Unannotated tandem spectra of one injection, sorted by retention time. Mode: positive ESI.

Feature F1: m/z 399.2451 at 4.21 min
peak_mz <- c(109.098, 161.095, 199.144, 285.223, 337.173, 341.211, 361.232, 381.204, 381.242, 397.197)
h <- c(22, 17, 17, 31, 20, 18, 30, 34, 18, 100)

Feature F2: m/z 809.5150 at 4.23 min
peak_mz <- c(285.220, 365.209, 369.172, 383.190, 401.195, 445.201, 447.204, 448.208, 465.214, 466.219)
h <- c(47, 60, 26, 39, 35, 100, 45, 36, 96, 30)

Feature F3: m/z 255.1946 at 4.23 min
peak_mz <- c(135.079, 155.084, 169.102, 170.106, 182.108, 196.123, 197.132, 211.150, 213.163, 237.161)
h <- c(24, 19, 18, 16, 32, 17, 100, 17, 65, 21)

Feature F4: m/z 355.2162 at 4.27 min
peak_mz <- c(133.103, 147.120, 177.088, 185.132, 197.129, 212.157, 296.161, 297.145, 299.198, 312.164)
h <- c(34, 23, 39, 26, 25, 31, 31, 25, 100, 30)

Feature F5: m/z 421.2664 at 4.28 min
peak_mz <- c(224.155, 267.211, 285.222, 339.193, 340.200, 343.167, 352.216, 361.171, 382.228, 401.205)
h <- c(42, 100, 58, 93, 35, 71, 75, 83, 46, 50)

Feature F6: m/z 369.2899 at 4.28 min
peak_mz <- c(119.087, 131.088, 169.101, 173.132, 197.137, 254.179, 285.218, 295.188, 351.253, 367.235)
h <- c(36, 33, 65, 29, 34, 37, 27, 100, 49, 84)

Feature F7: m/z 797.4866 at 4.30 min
peak_mz <- c(104.992, 339.192, 340.196, 361.176, 362.177, 377.144, 421.196, 422.199, 435.172, 437.194)
h <- c(3, 48, 14, 19, 5, 2, 100, 27, 2, 4)

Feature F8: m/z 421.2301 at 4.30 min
peak_mz <- c(145.098, 171.118, 211.151, 267.208, 285.218, 339.195, 340.195, 361.174, 401.199, 419.225)
h <- c(37, 25, 23, 47, 29, 100, 24, 35, 41, 27)

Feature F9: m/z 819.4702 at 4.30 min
peak_mz <- c(339.191, 340.196, 361.173, 362.177, 385.233, 421.197, 422.198, 443.180, 453.221, 454.231)
h <- c(82, 20, 62, 13, 22, 100, 39, 16, 35, 14)

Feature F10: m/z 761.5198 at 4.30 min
peak_mz <- c(321.183, 322.184, 339.193, 381.203, 382.205, 397.199, 399.215, 400.218, 401.222, 403.207)
h <- c(49, 7, 12, 43, 7, 5, 100, 23, 5, 4)

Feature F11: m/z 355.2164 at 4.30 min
peak_mz <- c(133.100, 169.104, 197.132, 243.143, 253.197, 294.156, 295.167, 297.146, 297.183, 299.200)
h <- c(25, 13, 21, 17, 15, 24, 22, 21, 25, 100)

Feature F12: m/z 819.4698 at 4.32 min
peak_mz <- c(339.193, 361.175, 362.182, 385.235, 399.212, 421.195, 422.198, 423.202, 453.220, 777.425)
h <- c(71, 33, 10, 11, 15, 100, 24, 10, 19, 11)

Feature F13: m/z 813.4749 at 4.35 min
peak_mz <- c(269.071, 339.193, 385.236, 419.183, 421.197, 422.201, 437.189, 438.191, 452.171, 453.221)
h <- c(26, 69, 21, 39, 100, 33, 72, 19, 22, 26)

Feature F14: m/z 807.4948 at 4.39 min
peak_mz <- c(247.094, 337.177, 338.182, 355.188, 397.199, 398.205, 399.207, 415.209, 416.211, 417.215)
h <- c(11, 14, 11, 6, 41, 23, 7, 100, 24, 4)

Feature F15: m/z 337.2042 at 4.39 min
peak_mz <- c(133.101, 141.067, 143.086, 155.083, 159.115, 229.157, 257.152, 275.164, 276.169, 335.180)
h <- c(11, 10, 11, 9, 10, 11, 24, 100, 32, 18)

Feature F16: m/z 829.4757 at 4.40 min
peak_mz <- c(269.075, 337.175, 338.183, 355.187, 415.209, 419.179, 420.187, 437.189, 438.196, 827.411)
h <- c(30, 43, 29, 27, 22, 48, 31, 100, 29, 32)

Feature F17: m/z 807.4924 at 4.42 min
peak_mz <- c(247.093, 337.178, 338.185, 339.187, 397.197, 398.203, 399.211, 413.194, 415.209, 416.210)
h <- c(19, 29, 12, 8, 34, 24, 8, 10, 100, 33)

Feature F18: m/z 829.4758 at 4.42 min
peak_mz <- c(269.077, 377.167, 405.163, 406.167, 419.179, 420.183, 435.173, 437.190, 438.192, 827.391)
h <- c(30, 21, 22, 43, 23, 27, 79, 100, 39, 25)

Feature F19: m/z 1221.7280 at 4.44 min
peak_mz <- c(297.144, 355.186, 405.163, 419.182, 437.192, 438.195, 439.197, 829.411, 830.415, 831.415)
h <- c(1, 2, 5, 1, 100, 24, 3, 52, 27, 6)

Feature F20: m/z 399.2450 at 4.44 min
peak_mz <- c(100.075, 299.196, 321.181, 322.178, 337.162, 339.194, 340.193, 381.206, 382.207, 397.198)
h <- c(12, 15, 31, 13, 12, 100, 26, 100, 25, 29)

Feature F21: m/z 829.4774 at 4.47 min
peak_mz <- c(104.992, 297.145, 315.190, 337.177, 379.148, 405.164, 406.170, 419.180, 437.190, 438.194)
h <- c(12, 13, 11, 22, 31, 98, 19, 20, 100, 25)

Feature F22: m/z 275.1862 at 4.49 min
peak_mz <- c(119.082, 131.084, 149.101, 155.084, 159.116, 205.079, 211.148, 229.160, 247.166, 257.154)
h <- c(36, 44, 34, 77, 50, 41, 63, 100, 35, 82)

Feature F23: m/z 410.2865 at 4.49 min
peak_mz <- c(133.100, 135.115, 145.099, 183.117, 205.120, 299.201, 300.202, 323.160, 359.221, 360.226)
h <- c(16, 11, 8, 8, 7, 100, 32, 8, 21, 9)

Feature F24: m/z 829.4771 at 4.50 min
peak_mz <- c(323.164, 337.177, 355.184, 359.156, 379.151, 405.165, 406.167, 419.179, 437.191, 438.193)
h <- c(12, 19, 12, 14, 15, 76, 15, 15, 100, 26)

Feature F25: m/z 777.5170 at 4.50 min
peak_mz <- c(321.183, 323.162, 337.178, 381.204, 382.208, 383.184, 385.234, 415.211, 416.213, 417.214)
h <- c(18, 18, 5, 16, 4, 10, 4, 100, 24, 4)

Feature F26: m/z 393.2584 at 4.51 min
peak_mz <- c(109.098, 133.099, 173.128, 267.209, 297.183, 298.188, 315.194, 316.198, 319.170, 379.189)
h <- c(25, 40, 21, 20, 74, 28, 100, 19, 36, 52)

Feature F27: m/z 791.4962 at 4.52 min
peak_mz <- c(321.183, 323.162, 379.188, 381.202, 383.186, 397.198, 398.201, 399.214, 415.208, 416.213)
h <- c(25, 25, 32, 23, 27, 98, 27, 31, 100, 29)

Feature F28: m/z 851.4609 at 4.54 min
peak_mz <- c(323.161, 337.179, 355.186, 377.170, 405.165, 406.167, 437.190, 438.196, 459.172, 460.177)
h <- c(28, 34, 32, 33, 100, 31, 78, 21, 86, 31)

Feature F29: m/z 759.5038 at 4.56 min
peak_mz <- c(337.179, 379.189, 385.235, 386.236, 397.197, 398.200, 399.212, 400.216, 401.208, 401.223)
h <- c(27, 7, 100, 23, 80, 14, 27, 7, 8, 9)

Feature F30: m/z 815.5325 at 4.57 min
peak_mz <- c(325.212, 345.245, 385.234, 386.237, 387.238, 429.194, 453.162, 453.221, 454.223, 455.229)
h <- c(10, 3, 100, 26, 5, 3, 4, 58, 11, 4)

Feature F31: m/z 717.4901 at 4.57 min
peak_mz <- c(299.201, 300.205, 325.224, 339.186, 355.185, 356.191, 357.204, 359.214, 385.234, 386.236)
h <- c(37, 10, 14, 9, 23, 11, 12, 17, 100, 42)

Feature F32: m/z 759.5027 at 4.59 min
peak_mz <- c(149.093, 325.216, 326.214, 337.177, 339.182, 385.234, 386.239, 397.198, 398.200, 399.211)
h <- c(12, 14, 10, 10, 11, 100, 19, 33, 22, 33)

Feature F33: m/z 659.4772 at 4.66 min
peak_mz <- c(95.089, 163.114, 207.104, 217.075, 305.172, 339.195, 340.196, 341.209, 342.213, 343.222)
h <- c(6, 6, 7, 5, 15, 8, 9, 100, 39, 13)

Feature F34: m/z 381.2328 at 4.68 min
peak_mz <- c(141.108, 150.101, 154.079, 163.114, 239.093, 341.206, 342.211, 343.220, 347.203, 349.208)
h <- c(6, 6, 6, 7, 6, 100, 12, 6, 6, 7)

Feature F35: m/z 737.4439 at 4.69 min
peak_mz <- c(193.119, 295.133, 296.132, 355.155, 359.220, 415.213, 437.193, 677.326, 678.329, 679.330)
h <- c(27, 44, 42, 39, 25, 26, 24, 100, 34, 31)

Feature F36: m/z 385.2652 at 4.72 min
peak_mz <- c(133.100, 323.201, 325.105, 325.212, 341.208, 342.211, 343.221, 367.185, 369.204, 383.218)
h <- c(27, 49, 21, 18, 20, 24, 21, 21, 17, 100)

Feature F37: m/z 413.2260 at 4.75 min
peak_mz <- c(133.063, 247.090, 323.162, 335.157, 337.180, 338.184, 353.170, 379.187, 381.202, 396.189)
h <- c(11, 38, 22, 26, 11, 11, 100, 27, 28, 18)

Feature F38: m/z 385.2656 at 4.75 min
peak_mz <- c(133.102, 157.102, 215.173, 284.196, 304.833, 311.115, 323.194, 343.221, 344.224, 383.218)
h <- c(17, 22, 18, 17, 19, 20, 26, 27, 17, 100)

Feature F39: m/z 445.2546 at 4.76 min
peak_mz <- c(319.170, 321.183, 323.161, 324.163, 339.193, 379.186, 381.203, 383.182, 384.184, 385.196)
h <- c(28, 24, 78, 15, 15, 12, 13, 100, 45, 22)

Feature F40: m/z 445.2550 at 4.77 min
peak_mz <- c(319.169, 321.183, 323.160, 324.164, 337.178, 338.186, 379.185, 383.183, 384.187, 385.197)
h <- c(9, 18, 47, 10, 13, 8, 17, 100, 32, 34)

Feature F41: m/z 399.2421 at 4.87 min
peak_mz <- c(192.085, 283.210, 301.208, 337.174, 339.192, 340.195, 343.222, 347.161, 396.279, 397.198)
h <- c(39, 28, 32, 26, 100, 39, 37, 25, 28, 40)

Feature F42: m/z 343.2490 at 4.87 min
peak_mz <- c(161.093, 181.098, 197.096, 223.140, 225.160, 239.142, 241.191, 265.196, 281.191, 341.210)
h <- c(85, 98, 85, 80, 86, 91, 84, 96, 100, 86)

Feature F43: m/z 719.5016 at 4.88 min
peak_mz <- c(240.892, 323.193, 337.176, 339.185, 341.207, 343.222, 344.230, 361.234, 399.212, 400.216)
h <- c(16, 17, 16, 29, 15, 89, 29, 17, 100, 23)

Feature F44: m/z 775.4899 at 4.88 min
peak_mz <- c(273.906, 309.196, 310.203, 339.191, 340.200, 355.172, 399.212, 400.217, 401.223, 454.199)
h <- c(11, 14, 9, 14, 9, 8, 100, 32, 13, 8)

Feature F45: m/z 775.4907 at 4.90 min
peak_mz <- c(272.897, 311.164, 339.193, 340.195, 341.213, 397.197, 399.214, 400.216, 401.224, 402.223)
h <- c(2, 1, 15, 2, 1, 3, 100, 20, 5, 1)

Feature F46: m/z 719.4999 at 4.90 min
peak_mz <- c(339.194, 340.199, 341.207, 343.223, 344.232, 361.228, 399.214, 400.215, 469.250, 521.804)
h <- c(25, 11, 11, 30, 7, 7, 100, 51, 7, 7)

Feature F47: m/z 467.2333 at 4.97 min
peak_mz <- c(137.131, 215.103, 253.194, 339.192, 396.204, 399.215, 400.218, 401.213, 411.178, 421.205)
h <- c(5, 6, 8, 13, 7, 100, 33, 7, 7, 8)

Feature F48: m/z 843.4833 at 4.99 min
peak_mz <- c(339.192, 399.214, 400.215, 401.221, 411.178, 467.200, 468.201, 469.215, 470.232, 471.233)
h <- c(8, 100, 34, 7, 8, 35, 11, 3, 3, 5)

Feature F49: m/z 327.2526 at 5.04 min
peak_mz <- c(145.099, 173.131, 182.108, 183.113, 197.131, 211.144, 225.164, 267.209, 268.215, 325.217)
h <- c(17, 21, 21, 18, 23, 23, 17, 100, 17, 23)

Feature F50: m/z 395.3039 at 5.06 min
peak_mz <- c(299.198, 309.182, 317.235, 337.177, 339.190, 357.235, 359.218, 393.153, 393.211, 393.259)
h <- c(100, 60, 67, 57, 77, 65, 63, 60, 99, 64)

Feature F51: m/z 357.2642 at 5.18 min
peak_mz <- c(133.101, 163.074, 181.085, 185.131, 281.189, 283.207, 299.199, 300.201, 301.214, 354.911)
h <- c(17, 23, 100, 20, 18, 34, 79, 35, 19, 20)

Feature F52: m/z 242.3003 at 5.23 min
peak_mz <- c(144.084, 162.975, 181.090, 183.110, 197.136, 199.993, 204.065, 209.105, 211.153, 227.223)
h <- c(59, 100, 73, 78, 58, 57, 78, 60, 59, 59)

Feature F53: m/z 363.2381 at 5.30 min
peak_mz <- c(130.076, 149.132, 159.123, 185.135, 254.940, 283.204, 286.238, 325.211, 361.115, 361.232)
h <- c(28, 28, 26, 29, 27, 100, 35, 41, 27, 46)

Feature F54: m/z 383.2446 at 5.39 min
peak_mz <- c(140.151, 285.035, 297.236, 305.137, 323.198, 324.200, 325.210, 341.208, 354.082, 381.201)
h <- c(18, 16, 17, 22, 100, 33, 34, 24, 20, 18)

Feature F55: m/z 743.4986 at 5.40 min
peak_mz <- c(270.121, 299.295, 323.194, 324.195, 325.211, 341.214, 383.219, 384.222, 385.234, 386.231)
h <- c(3, 3, 4, 3, 4, 3, 100, 17, 14, 4)

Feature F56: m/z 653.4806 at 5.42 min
peak_mz <- c(293.209, 323.198, 341.212, 378.117, 383.154, 383.217, 384.220, 385.234, 399.200, 533.315)
h <- c(6, 16, 3, 3, 3, 100, 30, 9, 4, 3)

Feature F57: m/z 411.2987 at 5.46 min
peak_mz <- c(156.038, 169.046, 188.028, 240.133, 255.119, 269.136, 272.122, 281.136, 282.140, 393.260)
h <- c(100, 22, 13, 47, 24, 25, 10, 19, 12, 37)

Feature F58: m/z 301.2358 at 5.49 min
peak_mz <- c(133.102, 157.101, 161.134, 173.136, 199.145, 219.140, 241.194, 267.210, 283.207, 299.203)
h <- c(55, 62, 74, 55, 55, 70, 61, 68, 100, 69)

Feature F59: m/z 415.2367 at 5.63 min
peak_mz <- c(247.093, 295.130, 321.182, 337.176, 355.150, 356.155, 381.203, 382.207, 383.211, 398.202)
h <- c(5, 12, 9, 4, 15, 7, 100, 21, 4, 4)

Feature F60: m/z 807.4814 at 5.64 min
peak_mz <- c(295.130, 321.183, 339.189, 355.152, 381.203, 382.205, 412.271, 415.210, 416.213, 773.414)
h <- c(9, 15, 7, 12, 81, 32, 6, 100, 30, 6)

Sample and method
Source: Cyanobacteria
Mass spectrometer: maXis
Preparation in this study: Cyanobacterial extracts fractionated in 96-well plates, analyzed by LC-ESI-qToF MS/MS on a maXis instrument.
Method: LC-ESI-qToF MS/MS, maXis
Title: Cyanobacteria
